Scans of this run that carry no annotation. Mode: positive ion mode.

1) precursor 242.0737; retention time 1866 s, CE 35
157.0134 = 13%
158.0078 = 9%
168.2106 = 9%
185.1719 = 10%
195.9161 = 12%
201.1537 = 37%
201.9503 = 37%
203.8614 = 35%
214.1501 = 10%
218.8862 = 21%
224.1267 = 100%
226.8316 = 9%
228.2121 = 13%
233.9695 = 10%

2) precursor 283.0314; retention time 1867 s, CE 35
251.1242 = 5%
265.0802 = 6%
266.0121 = 20%
267.0272 = 100%
268.0245 = 2%

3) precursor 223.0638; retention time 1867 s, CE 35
207.0581 = 100%
208.9774 = 7%

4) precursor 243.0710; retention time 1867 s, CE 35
130.9906 = 8%
136.9916 = 25%
147.0957 = 30%
153.0811 = 22%
169.0194 = 13%
173.1035 = 9%
187.0347 = 9%
201.8122 = 100%
207.1946 = 12%
215.0056 = 18%
222.2379 = 42%
225.0966 = 73%
230.8712 = 17%
234.9655 = 24%

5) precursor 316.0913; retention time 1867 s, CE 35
96.9363 = 14%
175.1376 = 13%
215.1581 = 21%
272.1173 = 22%
273.0030 = 17%
274.0000 = 28%
274.9781 = 50%
283.7736 = 23%
287.7431 = 19%
294.3641 = 14%
295.0751 = 26%
297.2003 = 34%
298.2854 = 100%
308.1134 = 24%

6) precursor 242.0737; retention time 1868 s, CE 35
71.0415 = 13%
88.0940 = 19%
155.1147 = 13%
175.8716 = 15%
190.0177 = 12%
197.0960 = 16%
198.1461 = 69%
200.8147 = 100%
202.0837 = 44%
203.8792 = 12%
206.0955 = 25%
213.9783 = 46%
221.2452 = 31%
226.2040 = 25%

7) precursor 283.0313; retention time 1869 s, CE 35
247.1549 = 3%
251.0729 = 8%
265.1594 = 5%
266.1815 = 11%
267.0983 = 100%
268.0817 = 3%

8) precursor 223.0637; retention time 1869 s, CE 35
207.0361 = 100%
209.0435 = 7%

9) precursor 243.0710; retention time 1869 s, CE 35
130.9712 = 26%
137.1213 = 30%
145.1052 = 31%
153.0055 = 14%
159.1765 = 27%
187.1964 = 17%
200.1704 = 15%
202.0585 = 100%
203.0030 = 14%
212.2172 = 33%
215.0685 = 32%
222.1917 = 80%
222.8343 = 54%
234.0591 = 20%

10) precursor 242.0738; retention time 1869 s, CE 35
140.1619 = 28%
140.9937 = 18%
185.2336 = 22%
196.0674 = 33%
200.9881 = 70%
201.9594 = 19%
203.9626 = 48%
206.1131 = 44%
213.2582 = 34%
221.1602 = 46%
223.0894 = 31%
224.1941 = 100%
232.7678 = 84%
235.1554 = 23%

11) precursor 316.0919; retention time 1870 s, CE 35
229.8998 = 21%
260.8495 = 100%
268.8261 = 19%
270.0778 = 41%
271.7573 = 26%
272.8101 = 88%
274.2846 = 66%
275.0734 = 51%
279.0926 = 38%
287.2690 = 22%
298.2537 = 63%
300.1420 = 22%
300.7825 = 21%
308.1789 = 19%

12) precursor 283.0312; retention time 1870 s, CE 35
219.0340 = 2%
250.9857 = 7%
265.2906 = 7%
266.0811 = 20%
267.0331 = 100%
268.0683 = 2%

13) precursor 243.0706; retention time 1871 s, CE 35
145.1562 = 14%
168.9396 = 19%
175.1362 = 14%
196.9678 = 23%
198.1243 = 29%
202.1078 = 90%
208.1365 = 28%
209.1258 = 14%
215.0628 = 70%
219.0801 = 24%
222.1696 = 100%
225.1301 = 79%
227.8907 = 22%
230.8461 = 90%

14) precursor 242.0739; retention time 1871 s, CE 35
102.1050 = 9%
166.9478 = 25%
184.1137 = 12%
185.0386 = 9%
198.1023 = 24%
200.9974 = 100%
202.0488 = 33%
206.0397 = 26%
210.1502 = 16%
218.2717 = 17%
224.1674 = 12%
225.2209 = 18%
233.1946 = 14%
234.9520 = 10%

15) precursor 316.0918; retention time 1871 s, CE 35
150.8672 = 28%
177.1742 = 42%
237.2267 = 23%
244.2800 = 27%
261.1013 = 61%
270.0788 = 40%
273.2274 = 78%
275.1379 = 95%
286.0757 = 24%
287.1112 = 24%
288.0394 = 100%
297.3505 = 84%
298.2291 = 62%
301.2031 = 50%

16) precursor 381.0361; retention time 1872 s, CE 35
312.0386 = 41%
312.9623 = 100%
340.1335 = 5%

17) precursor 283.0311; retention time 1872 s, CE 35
218.9652 = 4%
250.9827 = 5%
265.0121 = 7%
266.1176 = 29%
267.0357 = 100%
268.1064 = 2%

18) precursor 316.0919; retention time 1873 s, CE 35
261.1100 = 60%
270.1397 = 29%
273.2335 = 63%
274.9335 = 52%
279.1306 = 14%
284.3217 = 15%
286.1134 = 14%
287.3087 = 16%
288.3058 = 53%
297.1896 = 50%
298.1717 = 100%
299.9351 = 41%
301.2105 = 23%
307.3006 = 17%

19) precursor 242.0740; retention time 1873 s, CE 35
114.0351 = 12%
116.1330 = 14%
130.0436 = 31%
168.1126 = 30%
178.0229 = 32%
184.0845 = 19%
185.9859 = 14%
199.0466 = 13%
201.0929 = 100%
205.9498 = 35%
209.0674 = 27%
212.2511 = 10%
225.2091 = 22%
233.0137 = 40%

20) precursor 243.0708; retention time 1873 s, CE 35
131.1558 = 36%
145.1505 = 44%
147.1953 = 14%
179.1853 = 24%
189.9424 = 29%
198.8649 = 47%
200.8422 = 72%
202.0536 = 100%
210.9575 = 19%
215.0315 = 39%
216.0649 = 39%
222.1059 = 65%
224.2603 = 32%
225.0802 = 98%

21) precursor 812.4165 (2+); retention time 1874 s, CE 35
667.0106 = 12%
680.6309 = 52%
681.5065 = 14%
722.8563 = 7%
723.6730 = 9%
736.7889 = 32%
737.5250 = 100%
738.5192 = 7%
789.0156 = 25%
794.1995 = 9%
803.1024 = 6%
1165.5026 = 10%
1166.5183 = 16%
1167.4867 = 6%

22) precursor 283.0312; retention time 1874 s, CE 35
219.0363 = 6%
247.2801 = 3%
251.1507 = 6%
265.2899 = 9%
266.1230 = 23%
267.0284 = 100%
268.1395 = 4%

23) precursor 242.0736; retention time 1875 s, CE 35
141.9268 = 15%
157.0773 = 35%
168.2150 = 12%
178.1134 = 13%
186.1680 = 11%
196.2005 = 12%
201.2066 = 100%
201.9580 = 11%
204.2533 = 50%
209.9808 = 15%
212.1404 = 21%
213.0134 = 15%
224.0366 = 57%
232.7422 = 13%

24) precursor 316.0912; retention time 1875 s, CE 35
177.1922 = 11%
269.9501 = 19%
271.3152 = 13%
273.0055 = 15%
274.9258 = 100%
283.2070 = 13%
284.3348 = 16%
287.9549 = 31%
290.0972 = 12%
297.0371 = 83%
298.1264 = 97%
300.1847 = 37%
301.0739 = 21%
301.8458 = 19%

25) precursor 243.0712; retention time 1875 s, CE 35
77.0289 = 15%
91.0730 = 9%
169.1541 = 15%
173.0072 = 12%
188.0964 = 9%
200.9771 = 17%
202.0743 = 100%
211.2295 = 10%
212.0116 = 11%
215.0184 = 13%
222.2422 = 93%
225.1629 = 94%
234.2642 = 15%
235.1053 = 49%

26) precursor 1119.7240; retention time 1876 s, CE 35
498.3951 = 61%
500.2983 = 51%
687.8137 = 51%
702.8736 = 60%
790.8213 = 23%
823.8473 = 61%
838.9515 = 70%
850.3101 = 44%
998.6445 = 34%
1026.6995 = 24%
1057.5964 = 25%
1061.5585 = 56%
1092.3040 = 100%

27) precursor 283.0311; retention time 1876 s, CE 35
208.9392 = 2%
219.0427 = 6%
247.1209 = 3%
250.9961 = 6%
265.1848 = 5%
266.1600 = 14%
267.0518 = 100%
267.9948 = 3%

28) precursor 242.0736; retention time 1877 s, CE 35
158.1455 = 21%
165.9230 = 24%
178.2094 = 19%
185.2095 = 17%
186.1917 = 15%
196.1148 = 35%
201.0140 = 79%
203.8819 = 57%
206.2039 = 61%
214.0903 = 34%
218.9373 = 31%
224.1421 = 100%
224.9168 = 16%
233.0152 = 61%

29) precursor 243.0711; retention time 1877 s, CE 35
197.0980 = 11%
202.0060 = 89%
202.9739 = 17%
205.1009 = 10%
215.1317 = 13%
219.7435 = 15%
220.9555 = 7%
222.1552 = 100%
225.1371 = 60%
226.1816 = 13%
226.9955 = 8%
229.1239 = 8%
230.9221 = 38%
233.9989 = 22%

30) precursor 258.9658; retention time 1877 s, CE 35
149.0898 = 2%
175.1617 = 3%
185.0536 = 5%
188.1514 = 2%
215.0159 = 7%
218.0518 = 33%
223.2690 = 6%
231.0824 = 4%
240.1239 = 3%
241.1118 = 14%
250.1230 = 100%
251.2142 = 10%

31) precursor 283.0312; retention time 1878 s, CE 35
219.0113 = 5%
247.2957 = 2%
251.1270 = 6%
265.2529 = 7%
266.1670 = 15%
267.0373 = 100%
268.0613 = 3%

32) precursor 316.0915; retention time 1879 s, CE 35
114.1340 = 19%
252.2020 = 11%
260.9372 = 33%
272.1126 = 10%
272.9791 = 30%
274.2969 = 28%
275.1597 = 19%
287.2315 = 16%
288.0704 = 29%
288.7343 = 10%
297.1400 = 38%
298.2481 = 100%
299.1563 = 21%
301.1222 = 16%

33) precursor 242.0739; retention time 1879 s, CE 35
88.0468 = 24%
148.9499 = 15%
170.1517 = 16%
176.2065 = 16%
195.9905 = 25%
198.9981 = 24%
201.0266 = 100%
204.0584 = 37%
205.9894 = 41%
210.0213 = 23%
211.0792 = 13%
214.1006 = 16%
224.1678 = 64%
225.2559 = 16%

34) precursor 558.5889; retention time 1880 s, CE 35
433.8939 = 2%
462.3780 = 86%
465.7181 = 14%
471.0612 = 10%
471.7603 = 100%
488.9294 = 2%
497.4284 = 3%
503.4434 = 19%
509.4542 = 8%
537.7716 = 5%
543.2247 = 5%
544.0325 = 2%
546.1323 = 5%
546.9053 = 27%

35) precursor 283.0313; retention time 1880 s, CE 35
219.0341 = 3%
251.1082 = 6%
265.1252 = 7%
266.2499 = 15%
267.0515 = 100%
268.0776 = 3%

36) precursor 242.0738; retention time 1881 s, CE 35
102.1090 = 34%
116.0123 = 28%
138.0708 = 17%
147.8741 = 20%
161.1874 = 25%
182.1478 = 18%
196.9963 = 18%
200.2497 = 32%
201.0844 = 100%
202.1706 = 25%
204.1089 = 75%
206.1387 = 20%
213.9487 = 29%
225.0919 = 20%

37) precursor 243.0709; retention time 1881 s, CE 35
116.1519 = 13%
145.0506 = 12%
199.1370 = 26%
200.9293 = 27%
201.9731 = 100%
206.8344 = 17%
210.9752 = 18%
212.7895 = 14%
214.8260 = 11%
219.9572 = 28%
221.9337 = 87%
225.2771 = 44%
230.8963 = 42%
234.2744 = 33%

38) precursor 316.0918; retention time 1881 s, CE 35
177.0423 = 17%
244.2450 = 15%
259.1778 = 16%
261.0752 = 48%
269.2549 = 24%
270.2766 = 28%
273.1357 = 67%
274.7872 = 39%
278.2349 = 30%
287.9288 = 46%
294.7751 = 23%
297.1468 = 75%
298.2488 = 100%
307.7810 = 29%

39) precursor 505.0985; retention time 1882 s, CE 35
265.1277 = 2%
282.9541 = 5%
384.7303 = 4%
414.8523 = 11%
473.1010 = 100%
486.9980 = 35%
488.9481 = 55%

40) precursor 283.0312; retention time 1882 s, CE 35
247.1032 = 3%
251.1170 = 5%
266.2029 = 19%
267.0462 = 100%
268.1012 = 3%

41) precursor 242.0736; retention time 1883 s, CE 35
129.9416 = 17%
135.0518 = 19%
157.0305 = 28%
168.1040 = 24%
186.1454 = 18%
195.9813 = 33%
201.0247 = 91%
203.9168 = 33%
206.0771 = 28%
221.1895 = 34%
222.9151 = 28%
224.0738 = 100%
224.9745 = 11%
228.0510 = 27%

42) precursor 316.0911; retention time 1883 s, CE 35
113.0923 = 14%
210.9016 = 13%
231.1022 = 19%
245.3057 = 14%
261.0121 = 42%
269.9809 = 24%
273.2528 = 30%
275.0671 = 24%
279.2162 = 28%
288.1395 = 14%
297.3304 = 56%
298.1033 = 100%
300.7464 = 27%
302.0078 = 16%

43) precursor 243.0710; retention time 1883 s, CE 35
132.1054 = 6%
144.9037 = 8%
146.9964 = 7%
173.1788 = 13%
177.0434 = 8%
179.0649 = 9%
197.0907 = 33%
201.8687 = 100%
203.0798 = 7%
212.0951 = 11%
213.9865 = 6%
222.0420 = 37%
225.0655 = 71%
233.9697 = 8%

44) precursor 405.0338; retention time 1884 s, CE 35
145.0877 = 25%
159.0317 = 6%
160.9648 = 6%
169.0423 = 7%
187.1207 = 7%
202.9407 = 10%
209.0647 = 6%
219.0042 = 28%
234.9788 = 12%
314.9897 = 100%
324.7479 = 6%
347.7232 = 8%
359.2422 = 7%
386.1607 = 6%

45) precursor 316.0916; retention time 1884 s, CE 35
177.2057 = 15%
209.2105 = 15%
256.2240 = 16%
273.2040 = 35%
274.1875 = 16%
275.1188 = 52%
279.0629 = 55%
285.1526 = 14%
287.2955 = 21%
288.1503 = 51%
297.1624 = 26%
298.1544 = 100%
299.2841 = 13%
307.2689 = 18%

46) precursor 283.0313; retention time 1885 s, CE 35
247.2640 = 2%
251.1024 = 7%
264.9713 = 5%
266.0468 = 23%
267.0201 = 100%
268.1335 = 2%

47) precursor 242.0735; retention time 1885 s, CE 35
102.0763 = 21%
166.1335 = 19%
168.0781 = 31%
168.9660 = 39%
170.0910 = 27%
195.8423 = 19%
201.0399 = 92%
201.9973 = 32%
203.9927 = 25%
208.0464 = 21%
213.2132 = 21%
221.2571 = 31%
224.2074 = 100%
225.1477 = 22%

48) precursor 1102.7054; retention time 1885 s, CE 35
485.1636 = 19%
486.2325 = 24%
607.3488 = 13%
608.3594 = 13%
647.3076 = 19%
648.3236 = 35%
665.2604 = 96%
666.3491 = 100%
892.0883 = 11%
893.1787 = 11%
1043.9266 = 12%
1044.6273 = 25%
1083.6818 = 9%
1084.6901 = 42%

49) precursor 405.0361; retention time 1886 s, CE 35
129.0518 = 12%
137.1636 = 4%
145.0442 = 18%
169.1081 = 8%
186.7967 = 4%
202.9235 = 4%
209.0683 = 4%
218.9100 = 20%
234.9740 = 11%
314.9925 = 100%
375.7321 = 5%
386.4723 = 6%
390.0840 = 5%
396.0055 = 6%

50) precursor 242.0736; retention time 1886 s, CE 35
95.0745 = 8%
108.9609 = 9%
154.1023 = 8%
185.1235 = 49%
199.1972 = 27%
201.0667 = 100%
201.8790 = 20%
206.1969 = 25%
214.1367 = 34%
221.0148 = 33%
221.9750 = 45%
224.1285 = 36%
225.2112 = 32%
233.2224 = 56%

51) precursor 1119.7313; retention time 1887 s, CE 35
624.2611 = 33%
661.9042 = 41%
729.6943 = 41%
804.6304 = 32%
895.2267 = 56%
915.5348 = 57%
968.5697 = 51%
1024.7607 = 56%
1038.7258 = 100%
1042.7427 = 68%
1055.6111 = 56%
1089.6801 = 87%
1091.7548 = 52%
1102.2427 = 63%

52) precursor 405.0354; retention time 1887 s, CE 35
128.9977 = 8%
143.0145 = 6%
145.0878 = 27%
160.9644 = 9%
168.9918 = 7%
178.0484 = 5%
187.0012 = 5%
203.0086 = 22%
209.0009 = 7%
218.9950 = 26%
235.0272 = 23%
314.9471 = 100%
324.7900 = 7%
387.2976 = 5%

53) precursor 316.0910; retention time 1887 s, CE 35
113.0409 = 29%
205.1122 = 33%
236.7514 = 40%
239.0682 = 43%
244.7423 = 29%
261.0241 = 100%
273.1040 = 67%
274.1322 = 42%
275.1666 = 80%
288.0566 = 77%
293.9244 = 33%
298.2216 = 47%
300.2155 = 46%
300.9913 = 29%

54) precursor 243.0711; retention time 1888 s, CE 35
186.9743 = 9%
199.1060 = 9%
201.2251 = 25%
201.9793 = 100%
203.0117 = 11%
207.1181 = 13%
208.9753 = 7%
213.1815 = 16%
215.2194 = 7%
219.7444 = 16%
221.9138 = 40%
225.0875 = 65%
230.0980 = 6%
230.7363 = 15%

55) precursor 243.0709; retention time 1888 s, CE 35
76.9869 = 5%
157.0804 = 4%
183.1144 = 8%
187.2183 = 5%
194.8564 = 13%
197.0505 = 9%
202.0001 = 100%
211.1658 = 5%
215.2759 = 14%
225.1836 = 52%
227.0742 = 16%
230.8834 = 17%
235.0568 = 30%
235.7386 = 8%

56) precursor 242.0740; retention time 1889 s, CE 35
96.9132 = 31%
102.1398 = 34%
144.0811 = 35%
171.9239 = 23%
185.0817 = 18%
199.1128 = 27%
199.9240 = 33%
201.0863 = 92%
202.9328 = 27%
209.9923 = 17%
221.9522 = 38%
224.1675 = 100%
225.2695 = 64%
233.2354 = 54%

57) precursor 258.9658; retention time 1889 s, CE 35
217.9387 = 100%
241.1467 = 6%
250.2006 = 19%
251.1586 = 3%

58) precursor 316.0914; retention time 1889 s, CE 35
227.7461 = 31%
247.1461 = 45%
253.1563 = 32%
255.3087 = 40%
261.0260 = 100%
270.2565 = 51%
272.0847 = 34%
273.7696 = 32%
274.8466 = 89%
287.9150 = 76%
292.9542 = 32%
293.8151 = 47%
298.1289 = 31%
299.8159 = 38%

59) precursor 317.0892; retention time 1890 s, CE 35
237.0714 = 47%
249.0045 = 20%
260.9986 = 49%
262.0693 = 45%
271.1314 = 78%
273.0049 = 31%
277.1358 = 19%
281.0629 = 25%
289.1393 = 26%
295.8731 = 38%
299.1515 = 100%
301.0818 = 47%
302.1572 = 20%
309.0674 = 42%

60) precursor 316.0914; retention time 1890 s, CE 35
218.0534 = 23%
236.2292 = 28%
253.1912 = 28%
256.3027 = 23%
260.9525 = 89%
270.0170 = 31%
271.0248 = 25%
272.0912 = 23%
275.0951 = 53%
280.9062 = 47%
288.0103 = 27%
292.8789 = 87%
297.3502 = 90%
298.2595 = 100%

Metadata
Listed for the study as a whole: Allium tuberosum, Allium fistulosum x Allium tuberosum, Allium fistulosum, blank sample
Acquired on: LTQ-FT (Thermo Fisher Scientific)
Sample: tissue: leaf; organism: Allium fistulosum; cultivar: Nissatonegi
Project: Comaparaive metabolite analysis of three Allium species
